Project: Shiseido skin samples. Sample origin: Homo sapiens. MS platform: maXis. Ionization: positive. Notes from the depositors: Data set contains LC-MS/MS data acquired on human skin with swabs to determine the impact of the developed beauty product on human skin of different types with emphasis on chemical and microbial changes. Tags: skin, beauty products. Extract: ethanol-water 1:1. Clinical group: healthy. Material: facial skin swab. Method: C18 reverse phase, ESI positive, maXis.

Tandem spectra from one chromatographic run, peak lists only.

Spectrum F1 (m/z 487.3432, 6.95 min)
<peak_mz>469.227 403.259 485.250 467.349 485.306 189.128 405.287 436.843 466.215 209.155 471.235 275.197 297.176 431.896 458.344 155.142 391.338 375.234</peak_mz>
<I>999 701 701 675 631 530 513 513 500 486 456 434 429 421 421 416 412 368</I>

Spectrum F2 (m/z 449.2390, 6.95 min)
<peak_mz>369.297 370.300 413.321 431.338 129.052 446.265 197.087 359.194 171.049 159.114 371.316 147.068 433.281 273.931 165.167 297.200 337.154 395.142</peak_mz>
<I>999 277 37 28 25 22 21 20 20 17 16 16 16 15 15 15 15 14</I>

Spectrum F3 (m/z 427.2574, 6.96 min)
<peak_mz>347.313 151.095 348.319 89.062 113.132 152.098 124.988 114.148 381.343 195.066 197.224 160.944 381.174 282.281 397.025 415.214 259.213 366.258</peak_mz>
<I>999 696 181 55 45 38 37 33 33 32 30 29 28 27 27 27 26 24</I>

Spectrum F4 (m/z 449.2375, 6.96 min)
<peak_mz>369.297 370.300 446.747 294.999 160.050 444.701 158.972 273.985 363.256 369.251 387.294 361.265 151.092 380.048 177.163 421.365 280.927</peak_mz>
<I>999 191 23 21 16 16 15 15 14 14 14 14 13 12 12 11 10</I>

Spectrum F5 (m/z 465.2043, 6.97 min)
<peak_mz>369.297 403.278 449.253 255.236 359.237 351.222 383.315 269.176 360.253 370.301 182.933 404.282 313.123 274.176 385.264 89.059 289.202 165.060</peak_mz>
<I>999 500 320 251 247 231 225 216 198 198 182 181 179 178 178 176 173 161</I>

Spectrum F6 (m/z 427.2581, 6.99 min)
<peak_mz>347.315 151.095 162.018 133.083 348.317 89.058 411.313 265.259 270.170 284.200 311.165 232.920 80.946 185.098 215.165 425.277 239.090 291.214</peak_mz>
<I>999 366 314 185 153 133 93 83 77 76 71 67 65 65 60 60 59 59</I>

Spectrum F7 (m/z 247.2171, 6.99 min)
<peak_mz>229.215 89.068 121.100 193.859 151.145 129.056 191.179</peak_mz>
<I>999 210 194 182 165 161 157</I>

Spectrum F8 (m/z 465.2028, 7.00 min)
<peak_mz>369.299 403.272 445.238 223.061 463.250 462.262 255.230 404.296 355.066 449.256 316.887 359.243 221.136 121.065 269.178 300.269 371.308 272.883</peak_mz>
<I>999 814 594 549 526 450 408 377 338 338 321 321 318 293 293 276 276 270</I>

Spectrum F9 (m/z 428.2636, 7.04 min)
<peak_mz>162.019 324.329 163.022 426.293 325.327 265.253 347.314 163.133 173.044 83.085 151.104 231.073 365.158 185.079 121.102 130.975 185.153 237.078</peak_mz>
<I>999 79 68 42 38 37 35 33 32 32 32 28 28 28 27 27 27 27</I>

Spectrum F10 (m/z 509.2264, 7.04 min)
<peak_mz>447.296 271.210 315.215 429.286 450.268 403.269 253.183 272.202 403.857 308.209 333.226 407.320 153.095 129.089 359.242 404.280 447.337 117.091</peak_mz>
<I>999 715 663 551 538 496 437 430 392 382 375 326 323 302 291 277 277 274</I>

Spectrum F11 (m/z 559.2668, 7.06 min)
<peak_mz>479.399 133.085 480.393 269.242 163.145 557.253 327.216 271.251 331.177 557.320 551.358 462.327 135.106 533.315 89.057 555.864 462.284 439.338</peak_mz>
<I>999 651 356 329 299 286 272 261 254 243 236 229 223 214 205 205 203 200</I>

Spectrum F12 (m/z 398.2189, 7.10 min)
<peak_mz>149.022 240.102 250.087 268.098 285.100 369.197 296.128 150.027 224.067 241.110 267.102 233.114 238.082 315.141 167.026 166.117 189.047 297.129</peak_mz>
<I>999 121 98 93 91 86 72 72 51 49 49 41 41 40 37 36 36 35</I>

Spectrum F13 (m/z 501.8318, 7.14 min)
<peak_mz>462.254 493.851 445.244 496.238 458.210 444.267 480.228 377.208 444.245 127.152 342.193 133.084 468.259 493.351 496.279 89.059 478.178 494.258</peak_mz>
<I>999 395 352 343 309 302 293 291 291 264 255 246 239 232 232 230 226 226</I>

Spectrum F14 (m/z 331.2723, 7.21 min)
<peak_mz>313.273 239.237 314.275 99.114 311.190 109.099 149.061 137.130 139.102 97.099 125.133 257.253 96.090 121.097 313.184 329.200 240.237 111.124</peak_mz>
<I>999 549 154 128 103 98 89 78 76 71 67 65 56 49 49 46 43 42</I>

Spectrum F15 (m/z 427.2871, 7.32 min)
<peak_mz>162.019 239.236 180.028 162.076 205.196 321.877 369.286 394.896 367.286 295.154 425.188 360.858 373.844 425.313 410.347</peak_mz>
<I>999 111 95 77 58 56 53 53 52 49 49 47 45 45 35</I>

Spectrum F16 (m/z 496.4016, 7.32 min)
<peak_mz>479.395 480.398 133.085 177.110 283.181 481.399 89.059 285.278 197.224 329.302 286.283 178.112 435.361 284.170 221.138 482.396 195.116 479.462</peak_mz>
<I>999 340 150 134 89 70 63 60 39 29 23 23 22 22 21 20 19 19</I>

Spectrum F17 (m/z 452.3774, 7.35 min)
<peak_mz>435.368 436.370 239.147 450.266 133.085 437.367 177.111 107.072 435.533 285.277 221.136 240.155 134.086 111.117 97.097 239.233 237.161 89.060</peak_mz>
<I>999 330 147 140 83 63 44 36 36 35 35 26 24 24 23 21 21 20</I>

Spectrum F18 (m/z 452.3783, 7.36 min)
<peak_mz>435.367 436.368 239.149 177.112 133.085 450.264 437.368 89.059 155.179 223.138 329.302 285.276 357.229 219.124 178.123 97.067 132.069 259.167</peak_mz>
<I>999 361 130 128 119 110 56 53 27 20 20 20 20 20 20 19 19 18</I>

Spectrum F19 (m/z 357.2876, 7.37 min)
<peak_mz>265.252 118.084 247.242 340.297 151.148 266.255 339.288 203.070 103.041 95.084 199.171 245.170 121.109 139.138 97.117 139.110 149.129 192.180</peak_mz>
<I>999 693 555 379 341 338 338 255 219 194 194 186 184 184 170 166 160 160</I>

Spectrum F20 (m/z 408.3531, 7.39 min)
<peak_mz>391.343 140.036 406.300 392.343 195.123 133.086 142.031 393.338 329.302 196.123 347.315 177.112 406.245 272.089 330.328 252.144 396.888 285.279</peak_mz>
<I>999 343 298 197 155 94 90 68 40 39 39 37 35 33 31 30 30 27</I>

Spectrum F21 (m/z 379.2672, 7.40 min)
<peak_mz>270.924 182.057 87.044 361.277 377.336 174.938 310.903 319.195 195.127 360.264 373.143 351.193 348.351</peak_mz>
<I>999 968 875 803 793 783 752 752 649 608 525 494 340</I>

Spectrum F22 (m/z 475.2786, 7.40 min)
<peak_mz>419.237 307.109 251.044 363.172 364.182 473.371 420.239 133.098 149.096 311.294 387.332 342.287 97.099 309.277 111.112 442.273 201.042 325.120</peak_mz>
<I>999 824 659 624 121 107 103 84 82 77 74 68 65 64 62 62 55 54</I>

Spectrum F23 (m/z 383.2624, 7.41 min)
<peak_mz>364.779 298.212 345.220 379.130 381.290 368.871 286.908 367.341 329.204 301.130</peak_mz>
<I>999 949 898 860 847 835 771 670 632 620</I>

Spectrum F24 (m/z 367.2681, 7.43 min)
<peak_mz>365.313 365.203 256.030 300.892 351.118 297.251 281.143 177.142 302.878</peak_mz>
<I>999 891 734 686 686 602 505 433 397</I>

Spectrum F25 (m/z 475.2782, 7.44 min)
<peak_mz>251.044 419.236 117.087 233.173 307.113 175.135 99.081 363.168 81.031 157.123 97.061 110.102 176.139 345.222 473.377 311.294 190.130 364.181</peak_mz>
<I>999 840 639 626 585 559 536 443 347 223 218 201 201 188 188 186 185 175</I>

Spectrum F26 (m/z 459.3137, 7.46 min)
<peak_mz>427.302 385.290 457.351 428.303 444.235 386.290 159.118 367.288 169.050 174.107 121.098 386.361 310.169 176.093 249.160 89.055 443.383 251.177</peak_mz>
<I>999 368 305 269 211 194 150 107 100 96 88 87 83 69 64 58 57 57</I>

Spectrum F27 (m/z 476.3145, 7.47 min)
<peak_mz>157.121 363.167 99.080 233.177 419.231 291.221 311.294 251.043 177.113 474.313 115.072 235.156 81.028 466.536 381.177 207.054 177.163 364.175</peak_mz>
<I>999 339 304 293 263 201 200 189 187 167 142 136 130 106 100 93 91 90</I>

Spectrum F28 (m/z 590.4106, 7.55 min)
<peak_mz>175.133 588.413 117.089 587.404 233.169 425.308 101.094 115.077 537.982 204.148 554.343 157.121 477.270 309.228 87.040 541.409 407.291 133.086</peak_mz>
<I>999 436 384 377 335 311 247 235 178 161 161 146 143 142 135 133 131 129</I>

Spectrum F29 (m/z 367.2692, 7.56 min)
<peak_mz>151.112 313.158 248.175 313.215 324.317 188.829</peak_mz>
<I>999 792 669 546 430 200</I>

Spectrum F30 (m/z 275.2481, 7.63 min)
<peak_mz>257.246 252.948 187.172 237.231 173.155 268.119 258.075 258.248 165.050 255.938 178.226</peak_mz>
<I>999 120 118 88 80 78 71 68 58 26 19</I>

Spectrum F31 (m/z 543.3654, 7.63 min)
<peak_mz>311.294 251.121 178.123 540.845 244.176 267.011 521.304 534.735 95.011 123.112 508.528 524.408 506.956 217.043 342.840 483.204 99.079 399.881</peak_mz>
<I>999 704 692 662 656 620 590 553 541 518 518 494 470 458 452 452 446 440</I>

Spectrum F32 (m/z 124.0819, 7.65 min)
<peak_mz>124.087 124.038 123.091 124.158</peak_mz>
<I>999 69 55 28</I>

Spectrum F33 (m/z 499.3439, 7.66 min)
<peak_mz>497.351 311.295 328.872 101.052 312.305 465.344 301.166 497.401 496.808 312.205 395.808 115.074 338.208 442.219 221.139 234.178 481.326 80.946</peak_mz>
<I>999 922 914 883 753 699 676 668 653 630 592 584 584 584 568 561 553 515</I>

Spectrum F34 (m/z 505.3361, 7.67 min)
<peak_mz>157.123 117.089 233.171 175.139 81.034 115.074 206.134 101.095 264.178 291.224 429.294 97.064 424.062 215.175 158.125 488.330 295.187 447.397</peak_mz>
<I>999 487 409 351 316 277 224 213 204 195 189 186 182 178 168 159 157 156</I>

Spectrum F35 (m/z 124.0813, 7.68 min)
<peak_mz>124.086 123.091 124.169</peak_mz>
<I>999 220 25</I>

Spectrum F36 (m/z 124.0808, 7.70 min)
<peak_mz>124.086 123.091 124.033 124.126</peak_mz>
<I>999 235 77 76</I>

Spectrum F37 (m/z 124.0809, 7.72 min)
<peak_mz>75.800</peak_mz>
<I>999</I>

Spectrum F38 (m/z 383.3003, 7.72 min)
<peak_mz>359.192 381.290 338.340 339.357 361.182 256.181 340.102 238.119 140.127 372.782 335.126 367.340 190.999 231.032 215.012 341.147 360.181 158.037</peak_mz>
<I>999 863 548 408 372 340 320 292 284 260 252 236 232 220 216 196 148 136</I>

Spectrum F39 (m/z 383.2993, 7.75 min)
<peak_mz>381.293 172.989 360.187 359.200 338.342 181.057 243.178 339.222 358.194 190.010 359.266 339.419 173.997 239.243 359.139 359.829</peak_mz>
<I>999 739 723 686 654 406 402 374 341 309 305 292 211 211 203 81</I>

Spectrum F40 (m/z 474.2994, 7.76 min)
<peak_mz>299.226 438.256 152.161 456.388 109.104 199.098 314.284 418.249 210.114 286.907 333.194 365.177 221.144 111.139 257.246 363.190 439.219 472.368</peak_mz>
<I>999 990 902 858 840 787 778 760 681 628 628 619 601 592 592 575 566 566</I>

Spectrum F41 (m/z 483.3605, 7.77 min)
<peak_mz>481.360 225.259 233.071 454.881 97.099 349.200 260.865 196.080 171.099 311.283 243.158 481.267 246.150 392.169 226.221 331.299 278.187 125.091</peak_mz>
<I>999 279 263 207 205 203 178 170 168 155 153 151 145 141 139 139 132 126</I>

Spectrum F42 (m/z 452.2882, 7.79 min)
<peak_mz>282.137 410.049 449.799 167.176 317.858 450.258 397.930 197.970 186.947 214.834 218.981 247.192 288.699 430.182 375.198</peak_mz>
<I>999 592 547 511 511 496 488 481 466 178 133 133 133 133 89</I>

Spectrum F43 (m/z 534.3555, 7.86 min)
<peak_mz>157.122 81.030 175.132 117.088 99.079 429.284 115.074 215.159 206.139 295.189 177.117 101.093 159.131 291.210 309.221 292.222 173.115 333.259</peak_mz>
<I>999 540 458 339 284 221 188 136 130 125 121 113 110 110 107 105 102 97</I>

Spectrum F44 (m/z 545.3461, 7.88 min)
<peak_mz>543.389 157.122 99.079 177.119 117.070 117.094 447.295 371.257 542.596 273.201 485.383 284.811 389.245 293.706 332.262 487.316 293.208 482.747</peak_mz>
<I>999 524 509 277 214 170 168 167 166 161 158 114 111 109 108 105 102 101</I>

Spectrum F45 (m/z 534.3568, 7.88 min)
<peak_mz>157.121 117.088 233.174 175.131 215.164 99.080 81.029 291.220 353.239 216.165 115.071 465.349 99.045 485.309 531.331 371.261 429.281 206.140</peak_mz>
<I>999 538 483 367 282 278 249 187 151 147 146 131 112 110 108 104 99 91</I>

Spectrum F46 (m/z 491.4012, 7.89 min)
<peak_mz>321.114 107.068 353.255 177.110 489.386 451.275 321.867 208.923 330.887 448.153 489.288 80.950 434.868 442.764 360.255 472.368 107.148 92.965</peak_mz>
<I>999 961 868 784 775 709 653 616 598 579 532 523 420 392 373 271 205 168</I>

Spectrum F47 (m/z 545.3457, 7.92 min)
<peak_mz>543.370 543.409 542.864 429.284 186.118 226.103 157.125 348.725 407.336 101.095 402.238 211.026 327.197 263.843 271.141 531.371 175.128 295.183</peak_mz>
<I>999 542 530 473 445 440 412 412 408 400 400 383 379 371 367 363 359 330</I>

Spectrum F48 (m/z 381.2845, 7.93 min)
<peak_mz>362.183 291.066 379.297 160.973 365.189 329.830 320.196 379.767</peak_mz>
<I>999 939 659 649 480 439 250 230</I>

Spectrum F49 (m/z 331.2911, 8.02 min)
<peak_mz>153.140 79.019 97.046 162.902 167.005 131.088 129.070 308.897 123.037 95.044</peak_mz>
<I>999 815 815 747 689 630 437 353 285 159</I>

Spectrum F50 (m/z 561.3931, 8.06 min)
<peak_mz>157.120 99.080 117.090 233.174 175.133 81.030 215.160 206.139 101.097 291.214 487.317 331.242 273.209 115.077 429.281 353.241 235.152 177.124</peak_mz>
<I>999 406 370 333 213 200 183 138 120 94 93 93 85 81 78 69 61 58</I>

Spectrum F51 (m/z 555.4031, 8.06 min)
<peak_mz>117.089 157.120 350.264 521.799 101.096 233.171 516.017 432.276 251.188 175.109 237.149 244.067 359.858 315.304 513.278 162.906 174.079 553.401</peak_mz>
<I>999 594 589 549 536 517 491 441 423 418 405 401 387 382 382 378 369 365</I>

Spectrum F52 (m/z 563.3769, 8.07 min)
<peak_mz>117.090 157.121 175.132 215.167 233.176 99.080 206.137 291.216 115.074 81.030 487.323 561.377 411.264 216.166 158.125 371.240 159.137 311.290</peak_mz>
<I>999 994 525 401 388 382 334 230 226 196 183 166 165 161 159 157 151 149</I>

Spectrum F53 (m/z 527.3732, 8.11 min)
<peak_mz>352.832 178.034 525.256 498.753 509.416 172.128 470.004 512.887 471.336 253.216 270.870 155.103 447.283 267.929 469.353 525.390 183.778 159.135</peak_mz>
<I>999 928 848 840 778 769 734 689 636 628 601 521 513 495 468 362 239 212</I>

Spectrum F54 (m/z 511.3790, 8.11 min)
<peak_mz>511.386 507.495 143.107 281.291 131.050 142.939 467.220 509.653 485.743 213.194 284.798 305.157 373.296 442.845 474.658 361.193 477.404 294.070</peak_mz>
<I>999 685 640 570 538 506 474 461 442 435 429 423 416 327 320 218 211 128</I>

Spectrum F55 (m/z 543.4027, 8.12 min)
<peak_mz>541.406 453.251 215.167 164.922 301.132 402.767 328.188 183.184 540.889 255.151 311.252 207.100 523.386 172.978 465.916 479.229 494.271 447.300</peak_mz>
<I>999 807 735 671 671 671 575 536 536 520 520 504 472 463 463 463 463 447</I>

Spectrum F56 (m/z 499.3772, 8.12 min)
<peak_mz>497.380 89.060 479.406 496.190 148.045 284.804 460.793 296.880 481.383 455.293 399.309 497.031 455.242 389.203 278.897 482.231 111.955</peak_mz>
<I>999 803 688 688 680 664 614 573 565 524 500 500 491 450 369 303 147</I>

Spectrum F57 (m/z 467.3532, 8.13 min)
<peak_mz>465.340 318.864 242.211 162.903 385.292 464.406 377.215 244.892 214.177 451.369 428.997 420.799 270.720</peak_mz>
<I>999 689 675 507 492 450 401 380 345 253 190 162 77</I>

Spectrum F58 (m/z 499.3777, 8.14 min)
<peak_mz>497.368 424.240 284.810 419.382 239.237 162.911 228.006 419.301 273.014 420.359 339.328 494.554 302.827 459.194</peak_mz>
<I>999 951 836 836 739 711 653 624 528 519 490 403 394 326</I>

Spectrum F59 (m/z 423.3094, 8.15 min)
<peak_mz>139.034 95.084 327.345 288.921 118.975 255.207 395.224 405.374 217.049 406.301 408.387 348.894 289.692 284.783 191.190 357.153 417.248</peak_mz>
<I>999 769 566 538 524 510 489 482 398 336 252 224 203 189 175 126 126</I>

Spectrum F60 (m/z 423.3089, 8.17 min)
<peak_mz>395.239 116.982 323.263 379.224 189.000 213.165 421.334 376.135 377.227 340.319 385.220 155.037 175.003 191.018 407.295 418.235 313.285 396.230</peak_mz>
<I>999 589 514 514 491 479 473 462 462 439 427 399 375 329 312 312 300 289</I>
